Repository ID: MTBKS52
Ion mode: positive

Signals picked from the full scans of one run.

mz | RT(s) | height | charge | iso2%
130.967 | 692 | 2.5e1 | - | -
186.961 | 693 | 3.7e1 | - | -
337.273 | 693 | 6.4e1 | - | -
469.232 | 693 | 6.3e1 | - | -
597.303 | 694 | 2.9e1 | - | -
597.292 | 694 | 2.8e1 | - | -
130.962 | 695 | 1.7e1 | - | -
287.626 | 695 | 1.1e1 | - | -
480.298 | 695 | 2.3e1 | - | -
128.949 | 696 | 3.2e1 | - | -
111.981 | 696 | 1.4e1 | - | -
470.237 | 696 | 1.2e1 | - | -
112.954 | 696 | 1.5e1 | - | -
505.251 | 697 | 2.4e1 | - | -
145.951 | 697 | 1.7e1 | - | -
543.319 | 697 | 1.5e1 | - | -
140.952 | 697 | 1.3e1 | - | -
100.009 | 697 | 1.1e1 | - | -
532.346 | 697 | 1.6e1 | - | -
338.268 | 698 | 1.8e1 | - | -
460.268 | 698 | 1.5e1 | - | -
115.960 | 698 | 1.2e1 | - | -
412.211 | 699 | 1.9e1 | - | -
140.993 | 699 | 1.7e1 | - | -
579.276 | 700 | 5.5e1 | - | -
542.315 | 700 | 4.3e1 | - | -
113.016 | 700 | 2.3e1 | - | -
140.990 | 700 | 2.0e1 | - | -
619.263 | 700 | 3.6e1 | - | -
538.311 | 700 | 2.4e1 | - | -
287.629 | 700 | 1.2e1 | - | -
279.224 | 701 | 5.8e1 | - | -
279.232 | 702 | 7.3e1 | - | -
139.988 | 703 | 4.1e1 | - | -
128.949 | 703 | 2.4e1 | - | -
184.984 | 703 | 2.8e1 | - | -
454.280 | 703 | 1.3e1 | - | -
139.985 | 704 | 4.3e1 | - | -
115.965 | 704 | 3.0e1 | - | -
154.990 | 704 | 1.5e1 | - | -
142.991 | 704 | 1.2e1 | - | -
130.963 | 704 | 2.0e1 | - | -
537.296 | 705 | 6.2e1 | - | -
141.962 | 705 | 5.9e1 | - | -
186.965 | 705 | 3.4e1 | - | -
128.951 | 706 | 2.8e1 | - | -
337.269 | 707 | 5.0e1 | - | -
157.083 | 707 | 1.8e1 | - | -
139.982 | 708 | 3.4e1 | - | -
165.982 | 708 | 1.8e1 | - | -
619.273 | 709 | 2.0e1 | - | -
145.954 | 709 | 1.6e1 | - | -
113.963 | 710 | 4.8e1 | - | -
100.507 | 710 | 4.3e1 | - | -
112.519 | 711 | 1.6e1 | - | -
522.277 | 712 | 5.6e1 | - | -
144.983 | 712 | 1.1e1 | - | -
143.956 | 713 | 3.1e1 | - | -
186.956 | 714 | 3.1e1 | - | -
455.207 | 714 | 1.3e1 | - | -
498.382 | 715 | 2.7e1 | - | -
572.433 | 715 | 2.5e1 | - | -
522.286 | 715 | 4.8e1 | - | -
393.320 | 715 | 1.7e1 | - | -
542.434 | 716 | 2.0e1 | - | -
111.979 | 716 | 1.6e1 | - | -
111.516 | 716 | 2.4e1 | - | -
511.380 | 716 | 1.9e1 | - | -
113.966 | 717 | 4.0e1 | - | -
269.204 | 717 | 3.4e1 | - | -
314.234 | 718 | 3.9e1 | - | -
141.964 | 718 | 6.0e1 | - | -
410.346 | 718 | 5.1e1 | - | -
139.987 | 718 | 4.6e1 | - | -
467.352 | 718 | 2.9e1 | - | -
352.306 | 718 | 2.0e1 | - | -
533.355 | 719 | 5.3e1 | - | -
441.366 | 719 | 3.3e1 | - | -
327.244 | 719 | 3.1e1 | - | -
182.972 | 719 | 2.5e1 | - | -
137.965 | 719 | 1.3e1 | - | -
528.405 | 719 | 6.0e1 | - | -
467.362 | 719 | 2.8e1 | - | -
490.337 | 720 | 3.6e1 | - | -
410.340 | 720 | 6.3e1 | - | -
396.331 | 721 | 6.6e1 | - | -
503.348 | 721 | 3.4e1 | - | -
542.426 | 721 | 2.3e1 | - | -
128.953 | 721 | 2.4e1 | - | -
113.013 | 721 | 2.0e1 | - | -
241.888 | 721 | 1.6e1 | - | -
101.069 | 721 | 1.4e1 | - | -
117.959 | 721 | 1.1e1 | - | -
366.317 | 722 | 6.4e1 | - | -
145.955 | 722 | 1.7e1 | - | -
142.986 | 722 | 1.3e1 | - | -
484.382 | 722 | 7.4e1 | - | -
424.354 | 722 | 5.1e1 | - | -
100.010 | 722 | 1.1e1 | - | -
291.247 | 723 | 3.8e1 | - | -
184.982 | 723 | 3.1e1 | - | -
141.984 | 723 | 2.2e1 | - | -
547.377 | 723 | 1.3e1 | - | -
504.352 | 723 | 1.2e1 | - | -
186.950 | 724 | 2.0e1 | - | -
157.081 | 724 | 1.3e1 | - | -
140.991 | 724 | 2.5e1 | - | -
283.224 | 724 | 1.8e1 | - | -
358.261 | 725 | 6.9e1 | - | -
459.326 | 725 | 6.1e1 | - | -
352.300 | 725 | 1.7e1 | - | -
542.417 | 725 | 1.7e1 | - | -
100.014 | 725 | 1.2e1 | - | -
455.279 | 726 | 3.0e1 | - | -
337.270 | 726 | 1.2e1 | - | -
125.968 | 726 | 1.1e1 | - | -
115.966 | 727 | 3.3e1 | - | -
112.518 | 727 | 1.8e1 | - | -
493.300 | 728 | 1.7e1 | - | -
528.408 | 728 | 4.1e1 | - | -
394.337 | 728 | 1.7e1 | - | -
586.453 | 728 | 1.2e1 | - | -
393.313 | 729 | 3.3e1 | - | -
128.954 | 729 | 2.6e1 | - | -
113.017 | 729 | 1.9e1 | - | -
111.982 | 729 | 1.3e1 | - | -
410.346 | 730 | 4.8e1 | - | -
396.332 | 731 | 6.0e1 | - | -
366.314 | 731 | 4.8e1 | - | -
349.294 | 731 | 4.1e1 | - | -
291.250 | 731 | 3.2e1 | - | -
460.318 | 731 | 1.5e1 | - | -
523.355 | 731 | 6.4e1 | - | -
314.236 | 731 | 1.9e1 | - | -
619.277 | 731 | 1.1e1 | - | -
141.960 | 732 | 4.9e1 | - | -
449.289 | 732 | 2.4e1 | - | -
157.993 | 733 | 1.1e1 | - | -
184.978 | 733 | 2.6e1 | - | -
579.278 | 734 | 2.9e1 | - | -
454.293 | 734 | 7.8e1 | - | -
154.982 | 734 | 2.0e1 | - | -
597.289 | 735 | 1.3e1 | - | -
141.979 | 735 | 3.0e1 | - | -
130.964 | 735 | 1.6e1 | - | -
101.070 | 735 | 1.4e1 | - | -
305.273 | 736 | 1.8e1 | - | -
283.223 | 736 | 2.4e1 | - | -
178.995 | 736 | 1.2e1 | - | -
327.247 | 737 | 6.4e1 | 1 | -
184.984 | 737 | 4.0e1 | - | -
140.994 | 737 | 2.8e1 | - | -
416.303 | 737 | 2.3e1 | - | -
580.287 | 737 | 1.5e1 | - | -
493.317 | 738 | 2.2e1 | - | -
372.281 | 738 | 1.9e1 | - | -
113.960 | 739 | 3.1e1 | - | -
335.262 | 739 | 2.5e1 | - | -
241.884 | 739 | 1.8e1 | - | -
137.965 | 739 | 1.4e1 | - | -
115.964 | 740 | 2.4e1 | - | -
335.253 | 741 | 2.2e1 | - | -
223.986 | 741 | 2.0e1 | - | -
111.979 | 741 | 1.6e1 | - | -
141.955 | 742 | 4.3e1 | - | -
157.078 | 742 | 1.7e1 | - | -
128.949 | 742 | 2.4e1 | - | -
480.306 | 743 | 1.8e1 | - | -
117.961 | 743 | 1.2e1 | - | -
186.966 | 743 | 2.9e1 | - | -
153.962 | 743 | 1.1e1 | - | -
184.983 | 744 | 3.8e1 | - | -
101.070 | 745 | 1.7e1 | - | -
100.010 | 745 | 1.3e1 | - | -
113.013 | 745 | 2.2e1 | - | -
128.953 | 746 | 2.1e1 | - | -
523.352 | 747 | 6.3e1 | - | -
158.958 | 747 | 4.0e1 | - | -
143.958 | 747 | 4.1e1 | - | -
157.081 | 747 | 1.8e1 | - | -
142.990 | 749 | 1.4e1 | - | -
139.985 | 751 | 6.8e1 | - | -
158.961 | 751 | 5.1e1 | - | -
241.881 | 751 | 2.1e1 | - | -
101.070 | 751 | 1.2e1 | - | -
101.510 | 751 | 1.2e1 | - | -
182.963 | 752 | 3.1e1 | - | -
110.016 | 752 | 3.1e1 | - | -
156.979 | 752 | 1.2e1 | - | -
223.985 | 752 | 1.6e1 | - | -
283.218 | 753 | 1.3e1 | - | -
561.389 | 753 | 3.0e1 | - | -
140.994 | 754 | 2.8e1 | - | -
115.965 | 755 | 2.8e1 | - | -
517.369 | 756 | 4.8e1 | - | -
186.973 | 756 | 2.6e1 | - | -
480.299 | 756 | 1.3e1 | - | -
335.259 | 756 | 1.1e1 | - | -
474.343 | 756 | 2.0e1 | - | -
301.143 | 757 | 3.2e1 | - | -
513.411 | 757 | 1.2e1 | - | -
143.960 | 758 | 3.8e1 | - | -
482.418 | 758 | 1.1e1 | - | -
111.983 | 759 | 1.3e1 | - | -
184.987 | 759 | 4.1e1 | - | -
424.368 | 761 | 1.6e1 | - | -
518.380 | 761 | 1.8e1 | - | -
495.389 | 761 | 1.6e1 | - | -
101.071 | 761 | 1.5e1 | - | -
112.516 | 762 | 2.6e1 | - | -
158.959 | 762 | 4.1e1 | - | -
101.505 | 762 | 1.2e1 | - | -
143.958 | 763 | 5.0e1 | - | -
452.369 | 763 | 1.3e1 | - | -
100.956 | 763 | 1.1e1 | - | -
141.956 | 763 | 3.6e1 | - | -
407.328 | 763 | 3.1e1 | - | -
338.275 | 763 | 1.6e1 | - | -
140.951 | 763 | 1.5e1 | - | -
165.985 | 764 | 1.7e1 | - | -
512.421 | 765 | 2.5e1 | - | -
100.010 | 765 | 1.5e1 | - | -
112.955 | 765 | 1.3e1 | - | -
430.311 | 765 | 2.7e1 | - | -
451.363 | 766 | 2.1e1 | - | -
430.318 | 767 | 3.2e1 | - | -
338.272 | 767 | 2.6e1 | - | -
158.963 | 768 | 3.8e1 | - | -
125.964 | 768 | 1.2e1 | - | -
241.884 | 768 | 2.1e1 | - | -
130.963 | 769 | 1.1e1 | - | -
113.962 | 770 | 2.8e1 | - | -
386.294 | 770 | 2.7e1 | - | -
452.383 | 770 | 1.4e1 | - | -
338.276 | 771 | 2.9e1 | - | -
143.957 | 771 | 4.0e1 | - | -
407.336 | 771 | 2.6e1 | - | -
100.010 | 771 | 1.8e1 | - | -
165.986 | 772 | 2.3e1 | - | -
154.964 | 772 | 1.9e1 | - | -
184.985 | 773 | 4.1e1 | - | -
243.880 | 773 | 2.8e1 | - | -
140.952 | 773 | 1.4e1 | - | -
491.274 | 773 | 1.8e1 | - | -
101.069 | 774 | 1.9e1 | - | -
223.985 | 774 | 1.6e1 | - | -
363.307 | 775 | 3.3e1 | 1 | -
386.298 | 775 | 2.0e1 | - | -
128.951 | 775 | 1.6e1 | - | -
141.957 | 775 | 3.8e1 | - | -
140.994 | 776 | 3.3e1 | - | -
125.968 | 776 | 1.9e1 | - | -
512.403 | 776 | 1.3e1 | - | -
518.381 | 776 | 1.2e1 | - | -
223.988 | 776 | 2.0e1 | - | -
473.331 | 778 | 4.9e1 | - | -
243.882 | 778 | 2.4e1 | - | -
145.954 | 778 | 2.1e1 | - | -
386.290 | 778 | 2.1e1 | - | -
565.207 | 778 | 1.4e1 | - | -
158.959 | 778 | 3.8e1 | - | -
112.516 | 778 | 3.1e1 | - | -
101.966 | 778 | 1.3e1 | - | -
117.954 | 779 | 1.2e1 | - | -
509.283 | 779 | 3.0e1 | - | -
128.949 | 779 | 2.0e1 | - | -
338.272 | 780 | 3.1e1 | - | -
130.960 | 780 | 1.2e1 | - | -
531.264 | 780 | 4.5e1 | - | -
407.328 | 781 | 1.8e1 | - | -
619.415 | 782 | 1.3e1 | - | -
141.960 | 783 | 3.8e1 | - | -
575.397 | 784 | 2.5e1 | - | -
142.990 | 784 | 1.6e1 | - | -
341.265 | 785 | 5.5e1 | - | -
154.970 | 785 | 2.6e1 | - | -
138.974 | 786 | 1.7e1 | - | -
243.883 | 787 | 2.8e1 | - | -
143.957 | 788 | 4.9e1 | - | -
531.257 | 788 | 2.2e1 | - | -
101.504 | 788 | 1.3e1 | - | -
186.980 | 789 | 2.6e1 | - | -
115.962 | 789 | 3.4e1 | - | -
457.227 | 790 | 3.5e1 | - | -
241.881 | 791 | 1.9e1 | - | -
140.951 | 791 | 1.1e1 | - | -
243.879 | 791 | 3.0e1 | - | -
487.350 | 791 | 2.1e1 | - | -
143.961 | 792 | 5.6e1 | - | -
182.965 | 792 | 3.6e1 | - | -
128.950 | 792 | 1.6e1 | - | -
125.970 | 793 | 1.5e1 | - | -
145.956 | 793 | 1.7e1 | - | -
417.242 | 794 | 2.9e1 | - | -
570.455 | 794 | 1.1e1 | - | -
101.006 | 794 | 1.1e1 | - | -
157.082 | 795 | 1.7e1 | - | -
491.171 | 796 | 2.2e1 | - | -
101.073 | 796 | 1.4e1 | - | -
338.273 | 797 | 1.8e1 | - | -
141.980 | 797 | 3.2e1 | - | -
341.267 | 797 | 2.1e1 | - | -
137.964 | 797 | 1.7e1 | - | -
487.356 | 798 | 4.4e1 | - | -
243.881 | 798 | 2.9e1 | - | -
101.070 | 798 | 1.5e1 | - | -
241.887 | 799 | 2.5e1 | - | -
182.963 | 799 | 3.8e1 | - | -
154.968 | 800 | 2.1e1 | - | -
138.969 | 800 | 1.4e1 | - | -
142.990 | 800 | 1.6e1 | - | -
531.384 | 801 | 3.3e1 | - | -
385.290 | 801 | 1.3e1 | - | -
539.179 | 802 | 4.4e1 | - | -
417.242 | 802 | 2.5e1 | - | -
526.419 | 803 | 1.4e1 | - | -
290.605 | 803 | 1.1e1 | - | -
488.356 | 804 | 1.8e1 | - | -
447.245 | 804 | 5.8e1 | - | -
223.989 | 804 | 2.4e1 | - | -
270.096 | 804 | 2.4e1 | - | -
117.962 | 804 | 1.2e1 | - | -
312.260 | 806 | 5.6e1 | - | -
541.178 | 806 | 2.4e1 | - | -
448.249 | 806 | 1.9e1 | - | -
101.071 | 806 | 1.8e1 | - | -
139.986 | 806 | 7.2e1 | - | -
141.982 | 806 | 3.3e1 | - | -
145.950 | 806 | 2.1e1 | - | -
447.250 | 807 | 6.5e1 | - | -
140.993 | 807 | 4.3e1 | - | -
483.267 | 808 | 3.5e1 | - | -
113.012 | 808 | 2.5e1 | - | -
531.366 | 809 | 2.2e1 | - | -
110.013 | 809 | 2.0e1 | - | -
243.887 | 809 | 3.5e1 | - | -
270.090 | 809 | 2.5e1 | - | -
184.984 | 810 | 5.1e1 | - | -
137.966 | 810 | 1.5e1 | - | -
284.910 | 810 | 1.4e1 | - | -
302.976 | 810 | 3.3e1 | - | -
154.966 | 811 | 1.7e1 | - | -
290.606 | 811 | 1.5e1 | - | -
117.960 | 811 | 1.2e1 | - | -
101.504 | 811 | 1.2e1 | - | -
443.328 | 811 | 4.1e1 | - | -
113.016 | 811 | 2.8e1 | - | -
466.263 | 811 | 2.3e1 | - | -
527.229 | 811 | 1.8e1 | - | -
140.959 | 811 | 1.5e1 | - | -
139.989 | 812 | 6.8e1 | - | -
158.967 | 812 | 2.4e1 | - | -
241.884 | 812 | 2.3e1 | - | -
531.260 | 812 | 1.4e1 | - | -
506.255 | 813 | 3.6e1 | - | -
112.516 | 813 | 2.6e1 | - | -
182.965 | 813 | 3.8e1 | - | -
140.996 | 814 | 3.6e1 | - | -
491.270 | 814 | 1.9e1 | - | -
165.983 | 814 | 1.9e1 | - | -
142.992 | 814 | 1.7e1 | - | -
539.191 | 814 | 5.0e1 | - | -
141.955 | 814 | 2.9e1 | - | -
157.087 | 815 | 1.8e1 | - | -
399.302 | 815 | 1.3e1 | - | -
101.509 | 816 | 1.2e1 | - | -
447.245 | 817 | 7.0e1 | - | -
143.959 | 817 | 6.2e1 | - | -
145.952 | 817 | 2.6e1 | - | -
537.179 | 817 | 1.7e1 | - | -
157.082 | 817 | 1.4e1 | - | -
465.260 | 818 | 7.7e1 | - | -
473.255 | 818 | 1.8e1 | - | -
491.282 | 819 | 2.2e1 | - | -
115.966 | 820 | 2.9e1 | - | -
487.350 | 820 | 1.8e1 | - | -
139.987 | 820 | 7.5e1 | - | -
438.395 | 820 | 1.9e1 | - | -
142.990 | 820 | 1.4e1 | - | -
270.094 | 821 | 2.8e1 | - | -
101.071 | 821 | 2.3e1 | - | -
399.305 | 821 | 2.1e1 | - | -
376.310 | 822 | 2.4e1 | - | -
140.991 | 823 | 3.7e1 | - | -
541.178 | 823 | 3.1e1 | - | -
165.989 | 823 | 1.8e1 | - | -
540.187 | 823 | 1.7e1 | - | -
336.324 | 825 | 4.6e1 | - | -
145.958 | 825 | 2.3e1 | - | -
241.885 | 825 | 1.6e1 | - | -
141.985 | 825 | 3.3e1 | - | -
223.985 | 825 | 2.3e1 | - | -
110.016 | 825 | 1.9e1 | - | -
137.961 | 825 | 1.8e1 | - | -
839.569 | 825 | 1.2e1 | - | -
157.085 | 826 | 1.9e1 | - | -
113.013 | 828 | 3.4e1 | - | -
142.987 | 828 | 2.1e1 | - | -
100.010 | 829 | 2.6e1 | - | -
110.018 | 829 | 2.1e1 | - | -
